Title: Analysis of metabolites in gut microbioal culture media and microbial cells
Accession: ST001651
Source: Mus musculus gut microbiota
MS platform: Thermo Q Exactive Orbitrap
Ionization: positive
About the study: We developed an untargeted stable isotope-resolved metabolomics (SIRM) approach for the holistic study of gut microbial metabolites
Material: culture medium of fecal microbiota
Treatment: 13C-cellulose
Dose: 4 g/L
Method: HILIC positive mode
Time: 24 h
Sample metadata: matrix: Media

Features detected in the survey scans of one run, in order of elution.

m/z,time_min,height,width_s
166.0531,6.30,3.9e6,9
365.1480,6.30,3.7e6,7
120.0479,6.30,2.8e6,9
151.0578,6.30,2.5e6,9
203.0846,6.30,2.4e6,9
589.2811,6.30,1.8e6,14
289.1388,6.30,1.8e6,17
119.0162,6.30,1.7e6,9
455.2123,6.30,1.7e6,10
151.0551,6.30,1.6e6,9
175.0712,6.30,1.5e6,11
143.0450,6.30,1.3e6,11
175.1076,6.30,1.1e6,10
245.1127,6.30,1.0e6,14
276.0641,6.30,1.0e6,10
134.0313,6.30,9.4e5,9
247.1284,6.30,9.2e5,11
387.1864,6.30,8.4e5,34
167.0813,6.30,6.9e5,9
304.1496,6.30,6.2e5,9
302.1340,6.32,4.2e6,14
237.0865,6.32,2.2e6,10
126.0550,6.32,1.6e6,16
173.0555,6.32,1.4e6,7
275.0691,6.32,1.4e6,11
145.0607,6.32,1.4e6,10
288.1912,6.32,1.4e6,21
285.0389,6.32,1.1e6,7
203.1388,6.32,1.1e6,13
242.1495,6.32,1.0e6,11
391.2333,6.32,8.9e5,14
613.3109,6.32,8.3e5,16
326.1815,6.32,7.9e5,14
145.0065,6.32,7.8e5,7
349.1058,6.32,7.3e5,9
246.1445,6.32,6.1e5,7
121.0320,6.32,6.1e5,7
84.0449,6.32,5.9e5,14
136.0426,6.32,5.8e5,7
160.0603,6.32,5.5e5,13
112.0759,6.32,5.4e5,7
178.0720,6.32,5.4e5,13
122.0997,6.35,4.8e6,7
74.0971,6.35,3.4e6,26
171.0762,6.35,2.4e6,14
238.0793,6.35,1.3e6,10
182.0480,6.35,1.2e6,10
138.0912,6.35,1.0e6,31
239.1385,6.35,9.9e5,23
347.1916,6.35,9.4e5,10
235.0822,6.35,8.1e5,11
131.0815,6.35,6.9e5,10
280.1385,6.35,6.3e5,11
261.1227,6.35,5.7e5,16
76.0949,6.37,4.6e6,7
173.0919,6.37,4.3e6,11
100.0397,6.37,4.3e6,9
90.0554,6.37,2.0e6,9
118.0501,6.37,1.9e6,9
225.0865,6.37,1.9e6,13
146.0599,6.37,1.3e6,13
333.1761,6.37,1.2e6,11
420.1867,6.37,9.9e5,9
258.1808,6.37,7.9e5,13
133.0607,6.37,7.8e5,10
100.0509,6.37,7.4e5,9
253.1056,6.37,7.1e5,16
513.1769,6.37,5.1e5,23
159.0915,6.39,3.1e6,10
188.0915,6.39,2.6e6,10
212.1390,6.39,1.6e6,14
255.1446,6.39,1.6e6,14
70.0659,6.39,1.5e6,16
219.0798,6.39,1.2e6,13
331.1602,6.39,1.2e6,16
231.1699,6.39,1.0e6,14
164.0452,6.39,6.7e5,9
136.0756,6.39,6.0e5,11
134.0270,6.39,5.8e5,13
181.0605,6.39,5.5e5,23
101.0237,6.39,5.3e5,9
289.0964,6.39,5.0e5,26
254.1493,6.39,4.9e5,11
221.0953,6.42,4.5e6,11
178.0166,6.42,2.5e6,14
213.0981,6.42,1.3e6,16
160.0968,6.42,1.2e6,19
160.0061,6.42,1.1e6,16
263.1133,6.42,1.1e6,16
226.1546,6.42,7.3e5,17
265.1541,6.42,5.8e5,11
235.1185,6.42,5.8e5,16
398.2023,6.42,5.0e5,13
194.0808,6.44,3.9e6,10
248.0583,6.44,7.1e5,16
348.1757,6.44,5.7e5,26
257.1237,6.44,5.0e5,20
237.1230,6.44,5.0e5,10
536.1640,6.44,5.0e5,20
147.0763,6.46,3.1e6,10
